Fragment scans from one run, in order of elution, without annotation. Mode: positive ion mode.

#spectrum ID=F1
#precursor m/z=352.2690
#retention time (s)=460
mass/charge         I %
-----------------------
   352.2705       100.0
    95.0888        30.6
   294.2273        25.4
   279.2037        23.8
   121.1049        15.7
   123.0846        13.6
   264.1789        10.8
   322.2222         9.9
   137.1372         9.8
   280.2090         9.2
END

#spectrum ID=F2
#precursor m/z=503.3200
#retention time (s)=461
mass/charge         I %
-----------------------
   503.3187       100.0
   389.2495        44.7
   390.2504        11.1
   459.3343         5.1
   441.3229         2.8
   165.0539         2.1
   391.2570         1.9
   116.0572         1.9
   485.2774         1.8
   460.3357         1.5
END

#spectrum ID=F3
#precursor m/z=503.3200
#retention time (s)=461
mass/charge         I %
-----------------------
   503.3245       100.0
   389.2531        43.6
   390.2541         9.4
   459.3320         8.4
   116.0576         7.9
   460.3402         2.9
   165.0581         2.6
   442.3257         2.6
   441.3180         2.2
   485.3115         2.1
END

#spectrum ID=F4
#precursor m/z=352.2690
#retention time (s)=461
mass/charge         I %
-----------------------
   352.2697       100.0
   294.2269        24.8
    95.0881        21.1
   279.2048        16.0
   121.1044        14.4
   123.0835        13.2
   137.1355         9.6
   322.2205         8.0
   280.2090         6.7
   264.1800         6.3
END

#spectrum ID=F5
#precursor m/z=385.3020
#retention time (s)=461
mass/charge         I %
-----------------------
   385.2985       100.0
   214.1653        21.5
   357.2397        16.6
   371.2563        10.9
   199.1375         8.6
   133.1031         6.8
   341.2049         6.0
   264.2720         5.9
    86.0960         5.8
   198.1315         5.7
END

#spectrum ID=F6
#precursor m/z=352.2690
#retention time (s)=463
mass/charge         I %
-----------------------
   352.2711       100.0
    95.0887        37.7
   121.1047        28.5
   279.2050        24.1
   294.2241        21.8
   123.0843        15.2
   336.2390        15.0
    81.0740        12.6
   280.2046         8.9
   137.1367         7.8
END

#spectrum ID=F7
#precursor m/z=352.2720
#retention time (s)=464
mass/charge         I %
-----------------------
   352.2708       100.0
   121.1027        32.0
   294.2254        21.7
   174.1304        18.8
   264.1861        16.6
    95.0887        16.1
   137.1371        13.7
   279.2077        13.5
   123.0867        11.5
    88.0266         8.1
END

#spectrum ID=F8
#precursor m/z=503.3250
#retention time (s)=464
mass/charge         I %
-----------------------
   503.3222       100.0
   389.2542        24.3
   205.9801        14.9
   390.2608        12.5
   116.0594        11.1
   355.9993         9.8
   203.0898         7.4
   396.8321         7.0
   226.0744         6.6
   160.8440         6.2
END

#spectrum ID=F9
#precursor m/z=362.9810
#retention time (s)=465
mass/charge         I %
-----------------------
    88.0248       100.0
   116.0565        97.8
   118.0522        22.4
    90.0208        21.0
   117.0602        18.8
    89.0279        14.6
    59.9941         6.1
   215.9678         3.2
   214.9589         3.0
END

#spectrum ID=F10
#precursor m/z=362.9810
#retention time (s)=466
mass/charge         I %
-----------------------
   116.0562       100.0
    88.0248        96.6
   117.0581        23.6
   118.0532        21.6
    90.0199        17.6
    59.9920        11.8
    89.0268        11.1
END

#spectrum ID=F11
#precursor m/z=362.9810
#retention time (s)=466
mass/charge         I %
-----------------------
    88.0251       100.0
   116.0565        89.5
   118.0525        26.0
   117.0596        21.7
    90.0203        21.1
    89.0273         9.0
    59.9938         4.2
   119.0545         4.2
   135.9989         3.1
    61.9902         3.1
END

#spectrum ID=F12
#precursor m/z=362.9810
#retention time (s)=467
mass/charge         I %
-----------------------
    88.0251       100.0
   116.0563        93.7
   118.0522        27.5
   117.0590        21.5
    90.0207        19.2
    89.0272        11.3
    59.9925         8.3
END

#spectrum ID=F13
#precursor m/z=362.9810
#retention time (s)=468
mass/charge         I %
-----------------------
    88.0241       100.0
   116.0562        94.6
   118.0532        28.4
   117.0599        18.9
    90.0213        18.0
    59.9919        13.1
    89.0270         9.5
   136.0049         3.9
   212.9511         3.9
    90.0098         3.0
END

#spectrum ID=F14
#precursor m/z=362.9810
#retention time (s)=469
mass/charge         I %
-----------------------
    88.0244       100.0
   116.0570        87.1
   118.0524        34.0
   117.0594        18.3
    89.0294        13.9
    90.0216        13.5
    59.9939         5.2
   119.0543         3.7
   190.9612         3.5
END

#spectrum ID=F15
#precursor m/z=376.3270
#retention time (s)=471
mass/charge         I %
-----------------------
   158.1004       100.0
   331.2216        96.2
   332.2208        28.1
   174.1346        24.2
   185.1228        15.5
   316.1957        12.9
   315.1883        12.8
   159.1032        11.1
   144.0816         9.2
   143.0737         8.6
END

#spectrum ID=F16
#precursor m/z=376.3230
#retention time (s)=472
mass/charge         I %
-----------------------
   331.2240       100.0
   158.1004        83.0
   332.2268        31.9
   159.1016        19.9
   316.1992        11.9
   301.1770        10.0
   174.1292         9.9
   185.1267         9.7
   202.1591         8.0
   315.1942         6.6
END

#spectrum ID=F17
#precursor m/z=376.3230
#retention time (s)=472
mass/charge         I %
-----------------------
   158.1006       100.0
   331.2275        92.3
   174.1343        22.4
   185.1251        22.4
   332.2297        17.2
   282.8365        12.9
   301.1839        11.4
   316.1996        10.6
   238.1622         8.4
   159.1043         7.6
END

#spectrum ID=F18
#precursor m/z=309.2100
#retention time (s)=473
mass/charge         I %
-----------------------
   161.1008       100.0
   135.0476        74.7
   209.8774        70.3
   227.8898        23.0
   146.0744        17.2
   131.0874        16.9
   162.1036        15.5
   105.0706        14.6
   245.9008         9.8
   192.8753         9.7
END

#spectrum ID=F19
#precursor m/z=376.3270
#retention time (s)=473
mass/charge         I %
-----------------------
   158.1013       100.0
   331.2214        82.5
   200.0500        18.8
   289.9494        18.5
   332.2319        15.9
    88.0256        13.2
   143.0820        11.6
   317.1955        11.3
   159.1009        10.8
   186.1324         9.6
END

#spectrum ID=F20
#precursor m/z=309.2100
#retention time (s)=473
mass/charge         I %
-----------------------
   135.0490       100.0
   209.8763        58.5
   161.1003        56.4
   118.0837        27.1
   146.0769        18.8
   107.0544        15.0
    91.0596        14.7
    77.0439        10.1
   227.8995         7.5
    92.0262         7.2
END

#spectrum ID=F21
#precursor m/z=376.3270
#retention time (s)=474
mass/charge         I %
-----------------------
   158.0988       100.0
   331.2227        98.9
   332.2303        67.6
   198.1322        33.6
   171.1088        25.8
   301.1718        25.5
   223.1403        24.8
   331.1983        24.3
   316.2004        16.8
   130.9898        16.3
END

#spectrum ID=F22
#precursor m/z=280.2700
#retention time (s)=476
mass/charge         I %
-----------------------
    95.0883       100.0
    81.0731        87.3
    91.0570        56.4
   105.0730        41.8
   109.1046        39.0
    79.0575        33.2
   107.0903        28.1
    93.0742        27.0
    67.0581        26.9
    83.0884        25.5
END

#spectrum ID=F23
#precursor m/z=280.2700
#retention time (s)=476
mass/charge         I %
-----------------------
    95.0891       100.0
    81.0729        69.9
    91.0573        52.3
    93.0732        50.0
   105.0732        37.1
   109.1041        36.7
    79.0580        34.9
    67.0587        30.1
    83.0893        27.6
   119.0886        18.9
END

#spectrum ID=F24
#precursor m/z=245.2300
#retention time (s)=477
mass/charge         I %
-----------------------
   124.0888       100.0
    91.0579        41.4
   105.0730        25.7
   148.0886        17.7
   158.1019        16.4
   119.0894        15.3
   133.1048        14.9
    95.0918         9.6
   208.0992         8.7
    77.0411         8.5
END

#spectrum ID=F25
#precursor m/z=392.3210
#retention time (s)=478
mass/charge         I %
-----------------------
   376.1009       100.0
   392.3208        20.9
   166.9914        18.1
   168.0012        15.2
   377.1006        14.1
   149.0300        12.9
   278.2787        12.4
   243.0027        11.6
   184.0785        10.5
   251.0000        10.1
END

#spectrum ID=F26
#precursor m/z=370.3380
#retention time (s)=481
mass/charge         I %
-----------------------
   106.0901       100.0
    88.0792        55.1
   309.2866        15.2
    93.0746        15.0
    95.0882         9.3
   121.1059         7.5
    81.0720         7.2
   106.1199         6.7
   107.0972         6.4
   107.0837         6.1
END

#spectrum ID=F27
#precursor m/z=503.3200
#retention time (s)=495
mass/charge         I %
-----------------------
   503.3194       100.0
   441.3221        38.1
   389.2483        34.3
   291.1931        32.7
   390.2466        18.3
   459.3348        17.3
   323.0762        13.4
   291.2114        12.4
   460.3323        10.6
   485.3103         9.8
END

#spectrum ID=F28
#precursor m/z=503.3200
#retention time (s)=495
mass/charge         I %
-----------------------
   503.3209       100.0
   441.3156        62.8
   389.2554        59.7
   291.1864        56.6
   459.3332        33.7
   442.3201        25.2
   460.3441        22.6
   174.1358        21.6
   310.1864        20.6
   214.1566        18.5
END

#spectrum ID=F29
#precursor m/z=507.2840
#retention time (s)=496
mass/charge         I %
-----------------------
   507.2811       100.0
   467.3226        13.0
   174.1326         6.8
   313.1615         6.3
   469.3382         6.3
   359.1862         5.5
   362.0626         4.6
    95.0198         4.5
   186.1328         4.3
   292.1855         3.8
END

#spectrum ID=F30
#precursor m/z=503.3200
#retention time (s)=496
mass/charge         I %
-----------------------
   503.3209       100.0
   389.2490        73.0
   459.3333        24.1
   441.3128        16.7
   485.3065        11.4
   291.1924         8.3
   390.2465         7.4
   200.1483         6.4
   282.8189         6.2
   133.1015         5.7
END

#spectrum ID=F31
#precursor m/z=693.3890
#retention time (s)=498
mass/charge         I %
-----------------------
   693.3862       100.0
   243.1228        18.0
   171.0691        16.3
   155.0729         9.5
    83.0161         6.2
   142.0642         5.6
   589.3259         5.6
   200.1085         4.4
   259.1176         3.8
   111.0452         3.4
END

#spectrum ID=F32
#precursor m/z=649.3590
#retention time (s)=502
mass/charge         I %
-----------------------
   649.3621       100.0
   215.0941        32.8
   111.0452        13.7
   199.0948        12.9
    98.0389        10.7
   156.0809         9.8
   361.1602         9.6
   413.2061         7.4
   127.0415         7.0
   572.1489         6.9
END

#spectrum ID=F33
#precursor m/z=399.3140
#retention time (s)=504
mass/charge         I %
-----------------------
   399.3128       100.0
   174.1281        11.3
   163.1187         8.2
   254.8955         7.5
   381.3046         7.3
   369.2355         7.1
   125.0041         6.9
   154.0935         6.9
   214.1607         6.9
   244.1170         6.7
END

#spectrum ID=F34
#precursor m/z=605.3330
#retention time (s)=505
mass/charge         I %
-----------------------
   605.3342       100.0
   501.2650        11.6
   171.0741        10.7
   409.2004        10.4
   428.2132         8.2
   337.1550         7.7
   413.2064         7.4
   112.0527         5.3
   283.0760         5.0
   414.1875         4.9
END

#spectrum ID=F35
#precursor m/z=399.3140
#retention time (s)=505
mass/charge         I %
-----------------------
   399.3158       100.0
   184.0802        13.1
   199.1395        12.2
    86.0957        11.4
   124.9954         9.4
   371.2310         8.4
   299.9185         6.6
   283.2746         5.8
   250.1707         5.5
   318.8723         5.1
END

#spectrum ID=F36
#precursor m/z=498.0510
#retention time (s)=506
mass/charge         I %
-----------------------
   454.0225       100.0
   480.0389        83.6
   456.0201        62.7
   482.0331        49.0
   455.0239        24.1
   328.9011        20.2
   481.0385        19.2
   368.9198        18.6
   370.9169        14.3
   498.0475         9.9
END

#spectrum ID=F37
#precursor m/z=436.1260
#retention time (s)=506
mass/charge         I %
-----------------------
   376.0676       100.0
   392.1005        87.6
   292.9834        38.6
   305.9870        34.3
   377.0655        32.7
   350.0862        28.4
   393.1017        25.0
   293.9864        22.0
   209.1134        16.7
   291.9761        14.6
END

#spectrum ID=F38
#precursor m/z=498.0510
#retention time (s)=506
mass/charge         I %
-----------------------
   454.0224       100.0
   456.0209        71.7
   480.0377        61.8
   482.0361        33.9
   455.0256        24.3
   368.9192        18.7
   328.9006        13.1
   330.8981        11.8
   481.0433        10.2
   446.0437         8.6
END

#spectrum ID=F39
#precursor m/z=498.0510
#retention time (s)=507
mass/charge         I %
-----------------------
   454.0226       100.0
   480.0364        76.2
   456.0207        74.0
   482.0370        46.2
   328.9027        30.5
   455.0250        20.9
   368.9202        17.8
   481.0334        16.1
   483.0340        12.4
   326.9080         8.8
END

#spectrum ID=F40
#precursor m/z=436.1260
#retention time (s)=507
mass/charge         I %
-----------------------
   376.0713       100.0
   392.1009        92.7
   292.9793        52.4
   305.9916        43.6
   393.1036        27.2
   374.0902        24.8
   293.9886        24.7
   350.0837        22.5
   307.9882        22.1
   266.9789        16.2
END

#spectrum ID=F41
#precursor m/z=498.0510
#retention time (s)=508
mass/charge         I %
-----------------------
   454.0193       100.0
   480.0378        67.7
   456.0204        57.5
   482.0374        32.5
   481.0399        26.8
   368.9174        23.6
   455.0274        18.8
   328.9060        13.3
   330.8967        10.9
   409.9574        10.2
END

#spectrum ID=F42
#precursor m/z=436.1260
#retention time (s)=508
mass/charge         I %
-----------------------
   392.0967       100.0
   376.0686        79.8
   292.9808        56.5
   393.0909        33.3
   305.9901        28.5
   293.9806        26.9
   252.9625        18.1
   306.9956        17.6
   141.9855        17.3
   374.0821        16.7
END

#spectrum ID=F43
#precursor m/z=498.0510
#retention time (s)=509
mass/charge         I %
-----------------------
   454.0221       100.0
   480.0367        66.7
   456.0196        49.1
   328.9012        23.7
   482.0347        23.1
   481.0454        21.1
   368.9186        20.1
   455.0265        16.7
   446.0605        14.1
   370.9156        14.0
END

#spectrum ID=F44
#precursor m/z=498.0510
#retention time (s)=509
mass/charge         I %
-----------------------
   454.0226       100.0
   480.0402        67.7
   456.0168        51.3
   482.0336        32.4
   370.9110        22.3
   328.8983        21.8
   368.9179        17.4
   481.0362        16.7
   455.0228        15.4
    98.0620        13.7
END

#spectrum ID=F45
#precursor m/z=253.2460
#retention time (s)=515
mass/charge         I %
-----------------------
    98.0633       100.0
    93.0787        17.2
   131.0702        15.3
    99.0667        13.0
   128.0640        11.9
   158.1009         9.7
   184.1219         8.2
   131.0808         7.1
   154.0858         6.5
   145.0693         6.3
END

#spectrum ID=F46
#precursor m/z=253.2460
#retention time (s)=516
mass/charge         I %
-----------------------
    98.0637       100.0
   131.0632        13.9
   132.0843        10.9
   103.0488         9.9
   145.1007         9.5
   174.1252         8.1
    97.9632         6.5
   209.1285         6.2
   128.0684         4.9
   218.9201         4.8
END

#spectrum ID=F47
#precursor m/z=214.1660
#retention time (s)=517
mass/charge         I %
-----------------------
   158.1006       100.0
   143.0767        72.4
   198.1314        70.8
   184.1171        65.9
   170.1003        37.1
   200.1436        34.8
   157.0924        27.7
   199.1415        25.6
   144.0815        25.4
   185.1223        22.4
END

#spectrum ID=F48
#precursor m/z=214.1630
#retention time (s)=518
mass/charge         I %
-----------------------
   158.1014       100.0
   143.0777        47.6
   198.1337        47.3
   184.1177        47.0
   144.0833        22.0
   170.1010        21.7
   185.1183        19.3
   115.0591        19.1
   130.0667        17.9
   200.1493        16.3
END

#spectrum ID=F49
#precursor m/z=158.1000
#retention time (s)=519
mass/charge         I %
-----------------------
   115.0574       100.0
   143.0784        71.3
   158.1033        60.8
   142.0690        38.5
   128.0601        37.8
   117.0590        23.6
   103.0443        17.2
   140.0553        16.3
    91.0583        15.1
   116.0643        14.6
END

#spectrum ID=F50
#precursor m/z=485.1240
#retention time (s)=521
mass/charge         I %
-----------------------
   116.0564       100.0
   485.1213        60.3
    91.0578        50.9
    92.0636        21.6
   386.1082        12.6
   213.9712        12.5
    95.0496        10.7
    72.0510         9.7
   203.2581         9.5
   132.0455         9.2
END

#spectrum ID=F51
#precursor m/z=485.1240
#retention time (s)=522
mass/charge         I %
-----------------------
   485.1208       100.0
   116.0561        38.7
   118.0500        19.4
   196.1155        16.1
   219.1790         8.9
   213.9648         8.7
   450.4529         7.2
   117.0629         6.9
   132.0524         6.4
   171.1191         6.0
END

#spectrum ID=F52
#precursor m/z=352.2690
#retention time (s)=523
mass/charge         I %
-----------------------
   352.2696       100.0
    95.0879        62.2
   294.2258        25.8
   121.1064        23.7
   279.2047        20.3
    93.0733        20.1
    81.0763        18.6
   322.2224        16.5
   109.1010        13.7
   123.0846        13.1
END

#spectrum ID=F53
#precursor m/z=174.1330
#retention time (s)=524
mass/charge         I %
-----------------------
   144.0836       100.0
   158.1002        64.9
   117.0592        62.0
   130.0686        41.9
    91.0587        29.5
   143.0789        28.9
   115.0561        21.2
   159.1084        18.5
   145.0953        14.4
   145.0860        12.3
END

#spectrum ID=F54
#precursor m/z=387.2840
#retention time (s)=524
mass/charge         I %
-----------------------
   214.1637       100.0
   199.1393        63.3
   198.1318        34.3
   357.2388        26.3
   371.2529        20.3
   200.1474        16.2
   215.1684        14.8
   184.1181        14.6
   387.2877        10.4
   158.1006         9.0
END

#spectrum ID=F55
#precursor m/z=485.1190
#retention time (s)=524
mass/charge         I %
-----------------------
   116.0558       100.0
    91.0571        77.9
   485.1212        31.8
    88.0269        26.0
   118.0534        15.8
   117.0600        10.4
    92.0595        10.1
   196.1218         7.8
   214.9584         6.0
   358.3117         4.9
END

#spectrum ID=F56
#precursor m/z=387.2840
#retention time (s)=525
mass/charge         I %
-----------------------
   214.1637       100.0
   199.1402        84.5
   357.2385        61.2
   198.1324        31.8
   184.1160        27.5
   371.2537        24.3
   387.2891        18.5
   342.2142        15.8
   372.2577        15.0
   356.2315        14.0
END

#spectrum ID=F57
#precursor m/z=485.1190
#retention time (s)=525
mass/charge         I %
-----------------------
   116.0549       100.0
   485.1178        80.5
   196.1193        20.1
   158.1013        10.0
   197.1211         9.0
   335.9895         8.6
   443.3242         7.7
   118.0572         7.1
   117.0595         6.7
   161.0938         6.7
END

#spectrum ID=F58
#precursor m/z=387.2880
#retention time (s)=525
mass/charge         I %
-----------------------
   199.1400       100.0
   357.2384        79.8
   214.1645        74.0
   198.1323        48.4
   371.2521        28.8
   387.2850        23.9
   358.2415        21.6
   356.2298        20.5
   184.1161        18.7
   372.2607        18.5
END

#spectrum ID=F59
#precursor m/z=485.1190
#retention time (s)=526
mass/charge         I %
-----------------------
   116.0564       100.0
    91.0577        58.5
    88.0250        34.1
   485.1161        27.6
   118.0518        14.7
   117.0615        14.5
   196.1163        13.2
    92.0620         9.0
   396.2620         8.4
   213.9690         8.1
END

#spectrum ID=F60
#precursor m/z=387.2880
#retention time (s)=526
mass/charge         I %
-----------------------
   199.1398       100.0
   357.2391        80.9
   214.1641        56.2
   198.1318        43.0
   387.2868        29.7
   371.2539        28.0
   342.2140        21.1
   184.1159        18.8
   356.2316        18.1
   358.2413        17.4
END

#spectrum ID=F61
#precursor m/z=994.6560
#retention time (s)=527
mass/charge         I %
-----------------------
   441.2924       100.0
   328.2091        95.3
   310.2077        64.1
   227.1799        55.0
   199.1850        35.5
   423.2880        32.7
   201.1284        30.6
   554.3805        29.1
    86.1000        27.9
   342.2074        26.2
END

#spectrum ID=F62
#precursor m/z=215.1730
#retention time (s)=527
mass/charge         I %
-----------------------
   158.1004       100.0
   184.1169        77.1
   143.0761        64.6
   130.0684        61.3
   144.0846        54.3
   117.0614        49.1
   185.1233        44.1
   200.1480        44.1
   198.1311        43.2
   131.0751        31.6
END

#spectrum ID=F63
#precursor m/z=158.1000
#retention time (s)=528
mass/charge         I %
-----------------------
   115.0569       100.0
   143.0772        80.0
   117.0636        24.3
   156.0860        23.9
   158.0994        23.0
   116.0645        21.5
   142.0677        18.1
   129.0719        17.7
    91.0583        16.4
   144.0788        10.4
END

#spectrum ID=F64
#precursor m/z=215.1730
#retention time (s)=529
mass/charge         I %
-----------------------
   158.1002       100.0
   184.1156        79.7
   144.0845        70.9
   143.0764        68.5
   130.0687        66.7
   170.1006        48.4
   117.0611        42.3
   200.1478        40.9
   185.1215        39.8
   198.1316        39.1
END

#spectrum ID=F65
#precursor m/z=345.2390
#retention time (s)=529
mass/charge         I %
-----------------------
   172.1166       100.0
   131.0769        30.4
   144.0828        29.2
   315.1884        22.9
   132.0827        18.8
   157.0940        14.8
   173.1191        13.4
   345.2401        11.6
   156.0848         9.0
   273.1436         8.7
END

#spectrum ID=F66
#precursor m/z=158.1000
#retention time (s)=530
mass/charge         I %
-----------------------
   115.0572       100.0
   143.0781        61.8
   142.0709        15.9
   158.0992        15.1
   116.0655        14.3
   156.0851        13.8
   117.0615        11.5
   130.0711        11.2
   141.0713         9.3
   144.0805         8.4
END

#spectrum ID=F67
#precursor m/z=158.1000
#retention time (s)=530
mass/charge         I %
-----------------------
   143.0769       100.0
   115.0580        99.0
   116.0611        28.6
   117.0632        22.6
    91.0567        20.1
   142.0697        19.8
   158.1011        18.4
   156.0870        15.9
   130.0656        11.4
   129.0742         9.9
END

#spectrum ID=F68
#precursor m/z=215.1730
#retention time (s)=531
mass/charge         I %
-----------------------
   158.1010       100.0
   143.0769        65.8
   184.1185        64.0
   130.0693        63.2
   144.0842        50.7
   117.0618        43.9
   170.1005        41.8
   185.1242        38.5
   131.0770        34.4
   200.1492        27.5
END

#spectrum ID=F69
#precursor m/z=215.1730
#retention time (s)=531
mass/charge         I %
-----------------------
   158.1005       100.0
   130.0684        93.5
   184.1166        87.3
   143.0765        83.4
   170.1016        56.0
   117.0609        55.5
   144.0854        50.3
   200.1485        46.0
   131.0750        42.7
   185.1218        39.6
END

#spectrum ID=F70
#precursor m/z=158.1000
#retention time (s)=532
mass/charge         I %
-----------------------
   115.0574       100.0
   143.0771        23.7
   117.0606        15.1
   158.1004        13.8
   142.0708        12.1
   129.0745        10.6
   144.0804        10.4
   132.0832         8.7
   118.0825         7.2
    91.0578         7.1
END

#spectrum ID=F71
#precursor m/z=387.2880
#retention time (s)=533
mass/charge         I %
-----------------------
   199.1399       100.0
   357.2396        68.9
   214.1638        48.7
   198.1318        40.0
   387.2860        33.6
   371.2547        26.9
   342.2184        18.5
   184.1162        18.0
   358.2407        16.0
   372.2601        15.1
END

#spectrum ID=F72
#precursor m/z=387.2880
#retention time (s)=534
mass/charge         I %
-----------------------
   199.1405       100.0
   357.2378        88.6
   214.1652        55.0
   387.2859        41.3
   198.1331        38.2
   371.2570        31.1
   184.1171        19.0
   358.2410        16.8
   372.2588        14.2
   342.2133        13.4
END

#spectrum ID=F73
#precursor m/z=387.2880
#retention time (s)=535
mass/charge         I %
-----------------------
   199.1398       100.0
   357.2402        92.0
   214.1647        69.9
   387.2855        38.8
   198.1323        35.5
   371.2549        27.4
   372.2609        21.3
   341.2047        21.2
   358.2426        19.3
   356.2315        19.1
END

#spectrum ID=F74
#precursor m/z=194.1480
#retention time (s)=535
mass/charge         I %
-----------------------
   143.0773       100.0
   158.0997        86.2
   184.1169        76.9
   130.0700        76.5
   144.0835        58.3
   117.0611        52.7
   157.0948        48.7
   115.0555        42.8
   170.1012        38.6
   156.0854        36.2
END

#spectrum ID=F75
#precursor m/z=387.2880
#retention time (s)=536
mass/charge         I %
-----------------------
   199.1414       100.0
   357.2394        62.6
   198.1333        51.9
   214.1643        44.7
   387.2865        36.3
   371.2532        25.2
   184.1160        21.6
   356.2308        15.2
   200.1400        15.0
   342.2184        14.5
END

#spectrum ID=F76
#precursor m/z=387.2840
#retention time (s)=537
mass/charge         I %
-----------------------
   357.2378       100.0
   199.1393        96.6
   214.1645        46.7
   387.2887        35.2
   198.1313        27.1
   372.2608        24.3
   371.2563        23.4
   356.2262        23.3
   342.2119        20.8
   200.1376        16.6
END

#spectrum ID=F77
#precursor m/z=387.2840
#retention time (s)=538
mass/charge         I %
-----------------------
   357.2416       100.0
   199.1407        96.1
   214.1656        63.2
   198.1322        54.8
   371.2568        41.0
   356.2303        33.2
   342.2177        31.8
   184.1171        30.9
   387.2794        27.8
   358.2400        26.9
END

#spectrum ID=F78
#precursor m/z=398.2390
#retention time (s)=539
mass/charge         I %
-----------------------
   149.0277       100.0
   240.1075        13.0
   121.0323        11.0
   266.0871         9.0
   150.0311         8.3
   252.0717         5.0
   267.0939         3.4
   268.1019         3.2
END

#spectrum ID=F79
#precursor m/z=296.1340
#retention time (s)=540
mass/charge         I %
-----------------------
   252.0716       100.0
   225.0583        44.6
   197.0641        29.7
   141.0738        26.2
   267.0970        23.3
   266.0873        22.2
   253.0729        17.8
   224.0805        17.7
   226.0562        17.6
   296.1311        16.1
END

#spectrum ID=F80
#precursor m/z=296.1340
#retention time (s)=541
mass/charge         I %
-----------------------
   252.0712       100.0
   197.0644        36.6
   225.0608        36.3
   296.1346        29.6
   226.0583        29.0
   267.0928        27.2
   141.0735        26.7
   105.0370        21.6
   266.0882        20.3
   115.0579        18.0
END

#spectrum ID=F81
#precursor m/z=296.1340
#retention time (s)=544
mass/charge         I %
-----------------------
   252.0714       100.0
   225.0606        48.9
   197.0633        34.4
   226.0589        32.6
   267.0944        31.4
   296.1336        22.8
   224.0755        20.6
   141.0742        20.2
   253.0765        20.1
   266.0886        17.1
END

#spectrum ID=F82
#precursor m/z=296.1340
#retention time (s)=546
mass/charge         I %
-----------------------
   252.0719       100.0
   225.0579        37.5
   197.0652        32.9
   267.0947        22.8
   253.0781        21.2
   226.0584        18.9
   224.0745        18.1
   266.0865        18.1
   296.1327        15.9
   151.0585        15.3
END

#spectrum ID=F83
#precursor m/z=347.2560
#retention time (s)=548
mass/charge         I %
-----------------------
   174.1323       100.0
   132.0848        27.9
   158.1011        12.9
   144.0847        10.5
   175.1364        10.2
   159.1075         9.5
   118.0684         9.2
   145.0913         8.4
   317.2051         6.2
   347.2549         5.2
END

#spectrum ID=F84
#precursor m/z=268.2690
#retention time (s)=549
mass/charge         I %
-----------------------
   268.2696       100.0
    86.0998        88.1
   112.0758         7.6
    84.0845         6.4
    69.0747         4.7
    87.1004         3.7
   156.1463         3.6
   168.0914         3.2
    67.0576         2.7
END

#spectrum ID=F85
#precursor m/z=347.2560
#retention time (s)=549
mass/charge         I %
-----------------------
   174.1322       100.0
   132.0845        30.1
   175.1357        11.8
   158.1008        11.5
   144.0853        11.5
   159.1073         9.8
   118.0689         8.8
   145.0918         8.1
   347.2563         6.7
   317.2086         5.0
END

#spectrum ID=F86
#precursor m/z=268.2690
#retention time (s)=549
mass/charge         I %
-----------------------
   268.2694       100.0
    86.1001        94.8
    84.0830         4.5
   155.0922         3.3
END

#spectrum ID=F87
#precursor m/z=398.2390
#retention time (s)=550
mass/charge         I %
-----------------------
   149.0273       100.0
   240.1070        12.8
   121.0320        10.5
   266.0876         9.3
   150.0308         7.8
   252.0712         5.5
   267.0938         3.7
   268.1015         3.6
   296.1334         3.3
END

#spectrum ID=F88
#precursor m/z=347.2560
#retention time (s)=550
mass/charge         I %
-----------------------
   174.1320       100.0
   132.0845        29.7
   175.1349        11.7
   158.1012        11.5
   144.0847        10.2
   159.1079         9.1
   118.0688         7.5
   145.0912         6.3
   347.2555         5.2
   317.2076         5.1
END

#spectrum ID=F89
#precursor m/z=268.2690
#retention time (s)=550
mass/charge         I %
-----------------------
   268.2697       100.0
    86.0999        91.6
   156.1438         9.4
    87.1008         7.4
   140.1086         4.5
    84.0847         4.2
   112.0797         4.0
   142.1282         3.4
END

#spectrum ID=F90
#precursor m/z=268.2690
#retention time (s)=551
mass/charge         I %
-----------------------
   268.2687       100.0
    86.0998        76.4
   156.1418         8.7
    87.1063         4.0
    84.0848         3.5
   141.0792         2.7
    69.0745         2.6
   140.1138         2.5
END

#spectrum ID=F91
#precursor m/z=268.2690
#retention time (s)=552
mass/charge         I %
-----------------------
   268.2701       100.0
    86.0993        97.7
   142.1221         6.1
   156.1389         5.0
    87.1014         3.8
   108.0490         3.4
   146.1032         3.2
   158.9577         3.2
   112.0807         3.1
END

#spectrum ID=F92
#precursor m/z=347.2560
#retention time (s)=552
mass/charge         I %
-----------------------
   174.1317       100.0
   132.0842        26.8
   144.0863        11.7
   158.1002        11.2
   159.1082         8.8
   175.1342         8.5
   145.0913         7.4
   118.0689         6.1
   117.0610         4.3
   347.2542         4.3
END

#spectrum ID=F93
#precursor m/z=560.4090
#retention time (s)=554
mass/charge         I %
-----------------------
   387.2866       100.0
   388.2902        29.9
   214.1642        22.6
   371.2552         9.8
   372.2594         9.8
   199.1393         7.6
   357.2379         6.6
   544.3770         6.1
   545.3834         3.0
END

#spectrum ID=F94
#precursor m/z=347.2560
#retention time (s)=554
mass/charge         I %
-----------------------
   174.1324       100.0
   132.0840        32.7
   175.1339        12.2
   144.0853        11.5
   158.0993        11.3
   159.1076        10.7
   145.0924         9.4
   118.0684         8.7
   117.0615         7.1
   317.2065         5.9
END

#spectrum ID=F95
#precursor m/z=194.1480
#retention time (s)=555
mass/charge         I %
-----------------------
   130.0679       100.0
   158.0991        85.5
   143.0779        74.5
   144.0850        65.5
   117.0598        54.5
   184.1165        50.0
   170.1014        39.5
   115.0569        38.7
   156.0834        36.2
   157.0911        33.6
END

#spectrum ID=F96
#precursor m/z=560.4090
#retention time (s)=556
mass/charge         I %
-----------------------
   387.2861       100.0
   388.2900        31.0
   214.1639        24.4
   372.2613        11.4
   371.2542        10.9
   199.1399         8.7
   357.2393         7.6
   544.3782         5.3
   215.1664         3.2
END

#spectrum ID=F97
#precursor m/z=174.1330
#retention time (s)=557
mass/charge         I %
-----------------------
   144.0844       100.0
   130.0686        60.7
   117.0614        52.8
   158.1007        38.1
    91.0578        35.9
   118.0676        24.8
   132.0841        21.1
   143.0760        21.0
   115.0566        18.1
   145.0895        17.7
END

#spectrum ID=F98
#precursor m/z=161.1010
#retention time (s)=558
mass/charge         I %
-----------------------
   118.0814       100.0
    91.0571        79.1
   117.0745        66.3
   103.0567        61.7
    90.0491        54.9
   115.0586        44.9
    77.0423        36.0
   118.0450        35.4
    65.0454        14.2
   127.0531        10.6
END

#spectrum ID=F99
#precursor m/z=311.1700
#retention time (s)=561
mass/charge         I %
-----------------------
   161.1000       100.0
   135.0475        59.4
   146.0762        22.4
   118.0810        12.5
   162.1032        12.2
   133.1051         5.5
   117.0736         4.3
   136.0508         3.9
   105.0731         3.6
END

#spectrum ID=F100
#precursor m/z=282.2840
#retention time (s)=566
mass/charge         I %
-----------------------
    97.1043       100.0
    93.0733        72.4
    83.0888        64.8
    95.0885        63.4
    69.0723        58.6
    81.0739        58.0
   107.0880        57.5
   121.1050        51.4
    79.0586        49.8
    91.0576        45.4
END

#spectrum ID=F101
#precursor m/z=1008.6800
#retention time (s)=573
mass/charge         I %
-----------------------
   227.1791       100.0
   324.2219        93.7
   342.2290        89.0
   455.3163        84.0
   441.2740        60.4
   328.1944        58.8
   199.1850        55.9
   437.3070        48.0
   685.4555        47.6
   201.1272        46.7
END

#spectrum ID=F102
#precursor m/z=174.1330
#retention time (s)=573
mass/charge         I %
-----------------------
   144.0839       100.0
   117.0626        76.4
   130.0692        63.0
    91.0587        60.7
    77.0408        37.3
   158.1008        36.6
   115.0585        26.9
   105.0741        23.7
   145.0886        21.7
   119.0900        19.8
END

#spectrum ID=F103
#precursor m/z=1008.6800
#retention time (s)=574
mass/charge         I %
-----------------------
   324.2205       100.0
   342.2234        92.7
   199.1853        63.2
   227.1801        61.2
   455.3140        60.9
   441.2776        51.0
    86.1005        48.2
   437.3090        37.6
   328.1924        36.9
   201.1291        30.3
END

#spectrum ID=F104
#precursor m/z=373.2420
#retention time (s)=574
mass/charge         I %
-----------------------
   373.2405       100.0
   204.0791        13.2
   157.1051        11.8
   229.1221        11.8
   185.1235         9.6
   179.1837         8.7
   183.1191         8.6
   137.1028         8.0
   161.1328         7.0
   143.0875         6.7
END

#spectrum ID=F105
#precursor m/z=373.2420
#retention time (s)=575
mass/charge         I %
-----------------------
   373.2440       100.0
    91.0592        35.3
   158.1002        19.0
   145.1075        12.9
    93.0770         8.1
   229.1159         7.9
   105.0723         7.8
   269.9818         7.2
   174.1328         7.1
   109.1038         6.4
END

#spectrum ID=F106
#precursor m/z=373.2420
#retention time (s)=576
mass/charge         I %
-----------------------
   373.2436       100.0
    91.0574        11.8
   331.1766        10.2
   301.1621         6.7
   229.1241         5.5
   277.0635         4.3
   223.1436         3.2
   300.1158         3.1
   250.9717         2.9
   160.1164         2.8
END

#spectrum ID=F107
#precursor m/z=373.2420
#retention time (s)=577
mass/charge         I %
-----------------------
   373.2418       100.0
    91.0556        14.3
   229.1229        11.7
    95.0886         7.9
   311.2991         6.0
    91.0618         4.1
   215.1664         3.8
   342.2163         3.7
   106.0891         3.5
   114.0885         2.8
END

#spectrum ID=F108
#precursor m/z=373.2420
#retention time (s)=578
mass/charge         I %
-----------------------
   373.2412       100.0
   106.0889        17.9
    91.0582        13.6
    88.0772        11.9
   229.1304         3.4
   172.1147         2.8
    92.0600         2.3
   192.0635         2.3
    97.0131         2.2
   310.3221         2.2
END

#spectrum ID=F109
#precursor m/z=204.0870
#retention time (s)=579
mass/charge         I %
-----------------------
   176.0658       100.0
   204.0851        72.2
   177.0684        57.2
   151.0577        36.8
   202.0692        27.7
   178.0777        15.5
   150.0506        15.4
   152.0650        14.2
   175.0586        12.5
   201.0623        12.0
END

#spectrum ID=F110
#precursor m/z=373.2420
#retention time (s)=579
mass/charge         I %
-----------------------
   373.2407       100.0
   106.0901        17.7
    91.0574        11.6
   229.1282         8.9
   311.3033         3.1
   158.0999         3.1
    55.0592         1.5
    88.0782         1.5
   178.0802         1.5
   330.1836         1.4
END

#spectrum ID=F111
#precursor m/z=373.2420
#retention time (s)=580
mass/charge         I %
-----------------------
   373.2415       100.0
    91.0575        15.4
   229.1266         9.2
   106.0907         7.9
    88.0797         7.3
    92.0566         6.6
    95.0902         1.8
   311.2962         1.6
   149.0726         1.3
   360.1033         1.3
END

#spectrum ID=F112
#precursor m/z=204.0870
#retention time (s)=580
mass/charge         I %
-----------------------
   176.0658       100.0
   204.0842        73.3
   177.0695        59.0
   151.0571        38.6
   202.0703        28.3
   178.0778        21.2
   150.0502        17.5
   201.0626        16.8
   152.0636        16.1
   175.0583        15.8
END

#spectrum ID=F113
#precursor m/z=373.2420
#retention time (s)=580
mass/charge         I %
-----------------------
   373.2416       100.0
   106.0889        13.1
    91.0584        12.0
   229.1242         8.3
    88.0792         3.5
   131.0050         2.3
   319.2185         1.9
   192.0676         1.6
    70.0702         1.5
   174.1353         1.4
END

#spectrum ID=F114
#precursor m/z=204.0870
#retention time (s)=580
mass/charge         I %
-----------------------
   176.0658       100.0
   204.0845        72.2
   177.0678        65.9
   151.0571        41.0
   202.0694        34.1
   201.0599        16.9
   150.0513        16.5
   175.0573        14.0
   152.0643        12.4
   178.0803        11.4
END

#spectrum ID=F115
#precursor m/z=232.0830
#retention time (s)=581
mass/charge         I %
-----------------------
   176.0662       100.0
   203.0780        62.5
   177.0712        36.3
   151.0582        31.4
   204.0840        26.8
   232.0813        12.8
   202.0700        10.3
   152.0629         6.5
   150.0496         6.3
   126.0383         4.6
END

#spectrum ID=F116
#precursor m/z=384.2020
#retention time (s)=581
mass/charge         I %
-----------------------
   357.2379       100.0
   198.1304        61.8
   199.1403        34.1
   184.0760        21.0
   261.9953        20.3
   342.2043        20.3
   371.2509        20.0
   236.0096        18.5
   236.2356        17.0
   329.2003        13.5
END

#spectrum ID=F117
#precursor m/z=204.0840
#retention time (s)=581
mass/charge         I %
-----------------------
   176.0650       100.0
   204.0851        79.5
   177.0683        48.4
   151.0567        32.5
   201.0614        24.5
   202.0676        22.3
   175.0589        17.9
   150.0499        13.6
   178.0810        11.9
   174.0499         5.6
END

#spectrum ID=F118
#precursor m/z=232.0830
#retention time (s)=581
mass/charge         I %
-----------------------
   176.0664       100.0
   203.0779        72.6
   177.0717        45.8
   151.0584        42.6
   204.0842        27.6
   232.0814        14.9
   202.0693        13.1
   178.0760        10.4
   152.0638         8.5
   126.0386         7.6
END

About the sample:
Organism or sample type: Bacillus velezensis
Acquired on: Xevo G2 Q-Tof
Preparation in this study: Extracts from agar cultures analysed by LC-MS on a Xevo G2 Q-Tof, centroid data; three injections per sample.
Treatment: monoculture (no co-culture partner)
Medium: PDA
Data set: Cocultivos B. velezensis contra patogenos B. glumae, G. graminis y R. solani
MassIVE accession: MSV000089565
